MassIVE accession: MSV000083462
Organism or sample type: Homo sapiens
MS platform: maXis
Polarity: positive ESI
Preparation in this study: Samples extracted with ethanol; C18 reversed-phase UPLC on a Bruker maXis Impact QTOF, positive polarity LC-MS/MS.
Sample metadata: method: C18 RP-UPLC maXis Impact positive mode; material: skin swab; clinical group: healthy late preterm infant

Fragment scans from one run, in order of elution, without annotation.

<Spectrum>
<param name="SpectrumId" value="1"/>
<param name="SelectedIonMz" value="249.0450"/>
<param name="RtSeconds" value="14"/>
<m_z>101.0087 113.0082 119.0182 120.0212 129.0029 131.0186 132.0205 137.0270 143.0183 145.0338 147.0137 148.0149 149.0274 155.0184 159.0137 161.0288 171.0121 173.0295</m_z>
<I>27 16 62 10 55 43 11 24 50 14 100 11 19 32 14 42 14 56</I>
</Spectrum>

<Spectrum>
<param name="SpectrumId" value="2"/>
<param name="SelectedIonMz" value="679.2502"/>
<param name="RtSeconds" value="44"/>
<m_z>337.1036 338.1083 339.1120 365.1360 366.1387 367.1432 622.0298</m_z>
<I>54 9 2 100 17 4 3</I>
</Spectrum>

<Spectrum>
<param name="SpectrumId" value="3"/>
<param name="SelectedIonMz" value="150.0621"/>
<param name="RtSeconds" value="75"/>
<m_z>77.0382 95.0483 105.0085 105.0352 106.0452 126.0437</m_z>
<I>14 26 5 100 10 4</I>
</Spectrum>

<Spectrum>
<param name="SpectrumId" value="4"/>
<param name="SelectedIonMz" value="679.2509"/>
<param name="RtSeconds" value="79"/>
<m_z>337.1031 338.1065 365.1352 366.1360 367.1432</m_z>
<I>63 13 100 20 3</I>
</Spectrum>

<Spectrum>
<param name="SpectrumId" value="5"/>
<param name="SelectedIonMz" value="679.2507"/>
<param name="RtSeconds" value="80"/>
<m_z>243.0921 337.1040 338.1052 339.1128 365.1343 366.1398 367.1409 622.0329</m_z>
<I>2 43 7 3 100 25 2 2</I>
</Spectrum>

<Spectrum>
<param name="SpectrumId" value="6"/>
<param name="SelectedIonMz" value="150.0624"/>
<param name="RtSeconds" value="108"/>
<m_z>77.0392 78.0432 95.0491 105.0344 106.0378 109.0506</m_z>
<I>16 6 25 100 7 5</I>
</Spectrum>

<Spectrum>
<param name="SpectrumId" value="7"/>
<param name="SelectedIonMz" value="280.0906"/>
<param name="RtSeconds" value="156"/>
<m_z>92.0496 93.0532 108.0441 109.0470 110.0595 122.0706 123.0780 124.0861 125.0888 156.0104 157.0136 186.0321 204.0421 205.0438 206.0387 213.1116 214.1147 280.0926</m_z>
<I>30 3 56 4 5 8 3 100 8 53 6 16 65 6 3 20 3 3</I>
</Spectrum>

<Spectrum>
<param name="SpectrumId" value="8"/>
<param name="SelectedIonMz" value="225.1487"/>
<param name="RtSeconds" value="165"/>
<m_z>95.0602 96.0692 105.0286 109.0665 179.1522 207.1482 208.1493</m_z>
<I>5 16 6 7 23 100 12</I>
</Spectrum>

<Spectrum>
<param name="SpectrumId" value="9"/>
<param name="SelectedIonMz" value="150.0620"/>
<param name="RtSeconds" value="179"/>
<m_z>77.0406 95.0485 105.0339 106.0462 107.0378 142.9997 150.0612</m_z>
<I>20 27 100 6 5 6 5</I>
</Spectrum>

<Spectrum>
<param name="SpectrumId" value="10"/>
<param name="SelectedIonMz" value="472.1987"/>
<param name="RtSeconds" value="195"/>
<m_z>158.0857 171.0900 225.0988 233.0774 247.0853 251.1217 265.1398 275.0764 293.0909 390.2272 391.2268 408.2311 426.1968 454.1879 455.1900 456.1866 469.2431 472.1982</m_z>
<I>3 7 3 5 7 3 4 8 4 4 3 7 5 46 14 5 5 100</I>
</Spectrum>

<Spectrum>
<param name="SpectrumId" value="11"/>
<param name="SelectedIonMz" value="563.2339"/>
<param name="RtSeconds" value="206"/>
<m_z>227.0572 245.0667 247.0910 261.0387 263.0787 264.0807 267.1555 281.0869 285.1307 301.0935 302.0959 305.1297 317.0630 319.1039 320.1072 321.1205 337.1039 563.2343</m_z>
<I>4 13 5 2 22 3 6 2 3 40 6 2 2 100 16 4 4 9</I>
</Spectrum>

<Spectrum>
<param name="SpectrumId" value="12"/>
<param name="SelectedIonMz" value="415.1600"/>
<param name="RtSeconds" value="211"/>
<m_z>145.0616 167.0690 171.0313 173.0581 189.0426 190.0597 205.0844 209.0460 217.0847 227.0573 228.0593 245.0674 246.0713 247.0652 263.0775 264.0820 281.0884 415.1614</m_z>
<I>2 2 2 5 4 2 3 7 4 34 3 91 9 2 100 12 6 8</I>
</Spectrum>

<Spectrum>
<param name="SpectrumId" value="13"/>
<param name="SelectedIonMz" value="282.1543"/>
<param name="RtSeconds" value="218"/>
<m_z>98.9743 105.0680 107.0486 108.0516 116.9845 121.0644 133.0639 134.0662 145.0630 147.0786 148.0789 158.9947 159.0766 161.0952 177.0054 187.1094 207.0317 225.0400</m_z>
<I>9 4 100 9 7 5 54 6 11 31 4 4 4 13 7 13 6 8</I>
</Spectrum>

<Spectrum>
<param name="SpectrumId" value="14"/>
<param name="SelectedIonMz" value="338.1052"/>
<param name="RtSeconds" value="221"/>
<m_z>105.0327 106.0365 149.0581 160.9886 163.0263 178.9981 181.0385 197.0102 198.0127 215.0206 216.0237 230.0677 231.0724 232.0669 267.0514 268.0545 285.0598 286.0663</m_z>
<I>70 24 34 19 34 32 30 47 18 100 26 83 29 18 44 20 61 30</I>
</Spectrum>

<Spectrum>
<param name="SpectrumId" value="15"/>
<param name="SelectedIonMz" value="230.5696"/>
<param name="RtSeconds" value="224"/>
<m_z>56.9705 77.0394 95.0493 105.0335 106.0359 117.0003 137.0110 145.0158 149.0581 150.0615 160.9892 163.0244 178.9997 180.0005 197.0102 198.0126 215.0201 216.0240</m_z>
<I>2 5 7 100 9 3 2 3 68 8 12 4 27 3 45 3 62 6</I>
</Spectrum>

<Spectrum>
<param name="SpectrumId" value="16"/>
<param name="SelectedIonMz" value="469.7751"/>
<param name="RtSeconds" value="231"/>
<m_z>80.0546 89.0620 102.0687 133.0856 144.0754 155.0981 177.1117 197.0105 215.0234 233.0743 257.0647 261.1073 351.1751 449.2155 450.2435 451.2609 467.2603 468.2655</m_z>
<I>11 11 14 26 8 8 14 10 11 22 7 19 10 7 7 7 100 26</I>
</Spectrum>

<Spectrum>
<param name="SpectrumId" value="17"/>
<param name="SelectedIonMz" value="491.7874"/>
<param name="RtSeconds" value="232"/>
<m_z>89.0599 102.0676 124.0811 133.0844 134.0892 144.0731 166.0864 177.1119 221.1359 233.0739 240.1130 267.1513 279.1533 281.1346 281.1696 285.0623 301.0920 489.2431</m_z>
<I>48 12 18 100 14 20 15 20 15 11 12 13 11 29 10 14 30 11</I>
</Spectrum>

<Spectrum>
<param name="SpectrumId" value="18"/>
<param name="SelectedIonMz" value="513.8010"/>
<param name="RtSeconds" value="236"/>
<m_z>89.0600 102.0685 133.0842 144.0777 155.0980 166.0917 177.1088 193.1539 233.0767 261.1031 265.1420 303.1190 305.1349 337.0953 511.2466 511.2838 511.3228</m_z>
<I>47 30 100 19 13 46 42 13 22 12 19 18 72 15 14 24 15</I>
</Spectrum>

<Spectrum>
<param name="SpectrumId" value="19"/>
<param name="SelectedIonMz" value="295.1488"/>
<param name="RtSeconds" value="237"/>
<m_z>119.0844 133.0997 137.0935 147.1133 149.0594 149.0954 160.9895 173.0965 179.0025 181.0863 197.0094 215.0197 276.1910 277.1420 285.0573 293.1371 293.1671 295.1485</m_z>
<I>10 13 6 6 12 17 11 8 15 7 29 37 6 8 6 9 9 100</I>
</Spectrum>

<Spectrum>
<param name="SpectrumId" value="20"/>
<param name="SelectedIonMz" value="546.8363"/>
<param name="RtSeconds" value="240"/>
<m_z>89.0590 102.0667 133.0845 144.0752 146.0921 149.0592 155.1005 177.1105 221.1354 233.0766 237.1052 335.1797 337.1018 338.1058 339.1098 365.1341 545.1954 545.2811</m_z>
<I>10 4 15 3 2 2 2 7 2 15 2 4 100 23 4 4 2 2</I>
</Spectrum>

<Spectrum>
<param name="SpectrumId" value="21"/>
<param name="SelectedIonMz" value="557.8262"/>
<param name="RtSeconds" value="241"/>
<m_z>89.0596 124.0802 133.0855 144.0757 149.0566 155.0993 166.0864 177.1115 188.1007 221.1356 241.0740 259.0856 277.0947 295.1045 337.0967 349.1621 371.0793 555.1903</m_z>
<I>57 24 100 40 17 18 15 64 13 31 18 18 31 15 34 24 16 22</I>
</Spectrum>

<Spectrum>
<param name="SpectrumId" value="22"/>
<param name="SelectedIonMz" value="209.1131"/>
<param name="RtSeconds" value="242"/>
<m_z>77.0387 95.0489 105.0343 105.0682 109.0630 109.1015 149.0577 150.0616 197.0096</m_z>
<I>7 15 100 4 6 4 61 4 4</I>
</Spectrum>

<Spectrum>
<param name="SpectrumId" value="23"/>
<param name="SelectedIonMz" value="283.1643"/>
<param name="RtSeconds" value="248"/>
<m_z>105.0438 105.0694 107.0499 133.0617 152.1311 165.1370 178.9977 197.0087 209.0717 215.0221 235.2138 263.1646 263.2089 264.2129 265.2185 281.2190</m_z>
<I>3 3 25 5 12 4 5 4 4 6 13 5 100 18 3 59</I>
</Spectrum>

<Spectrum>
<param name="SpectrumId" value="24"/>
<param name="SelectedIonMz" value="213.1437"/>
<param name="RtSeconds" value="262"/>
<m_z>77.0367 95.0483 105.0339 105.0678 106.0369 135.1157 149.0592 150.0628</m_z>
<I>8 11 100 5 16 5 50 5</I>
</Spectrum>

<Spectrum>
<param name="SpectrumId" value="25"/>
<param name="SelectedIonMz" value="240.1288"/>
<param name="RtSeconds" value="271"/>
<m_z>77.0392 95.0486 105.0328 106.0361 163.0735 164.0777</m_z>
<I>3 4 100 10 27 4</I>
</Spectrum>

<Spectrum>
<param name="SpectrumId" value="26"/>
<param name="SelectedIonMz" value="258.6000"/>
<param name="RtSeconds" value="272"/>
<m_z>77.0391 95.0500 105.0328 106.0357 112.9901 160.9894 163.0734 164.0771 179.0002 191.0551 197.0102 198.0133 209.0673 211.0258 215.0202 216.0252 229.0347 233.0301</m_z>
<I>2 3 100 7 2 4 36 4 14 2 25 2 2 2 41 3 2 3</I>
</Spectrum>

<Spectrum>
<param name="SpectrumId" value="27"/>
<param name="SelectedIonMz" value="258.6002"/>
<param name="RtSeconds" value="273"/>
<m_z>56.9675 77.0385 95.0488 105.0325 106.0365 130.9984 133.0181 160.9887 163.0740 164.0786 179.0003 193.0195 197.0099 198.0136 209.0637 215.0192 216.0234 233.0283</m_z>
<I>2 3 2 100 8 2 2 5 46 6 13 2 27 2 2 32 3 2</I>
</Spectrum>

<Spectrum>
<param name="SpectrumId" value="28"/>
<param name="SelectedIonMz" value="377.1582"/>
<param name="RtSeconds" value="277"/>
<m_z>105.0328 145.0683 160.9898 178.9992 191.0566 197.0098 197.0808 206.0853 209.0657 215.0201 216.0225 255.0511 258.0980 259.1004 277.0708 295.0826 296.0856 313.0912</m_z>
<I>15 10 8 21 9 36 21 14 10 56 5 5 100 4 9 46 5 22</I>
</Spectrum>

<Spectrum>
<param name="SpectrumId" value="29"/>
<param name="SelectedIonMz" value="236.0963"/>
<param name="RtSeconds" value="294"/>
<m_z>100.9892 105.0321 149.0123 153.0201 163.0732 167.0203 171.0324 183.0296 189.0400 193.0366 199.0600 201.0394 207.0515 209.0456 217.0747 219.0508 227.0569 228.0571</m_z>
<I>11 100 13 38 18 14 60 20 50 13 11 17 17 44 12 17 68 11</I>
</Spectrum>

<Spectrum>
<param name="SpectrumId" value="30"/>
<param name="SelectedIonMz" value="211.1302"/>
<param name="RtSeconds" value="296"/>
<m_z>77.0386 91.0548 95.0494 105.0327 106.0351 149.0585 150.0581</m_z>
<I>6 7 10 100 10 66 5</I>
</Spectrum>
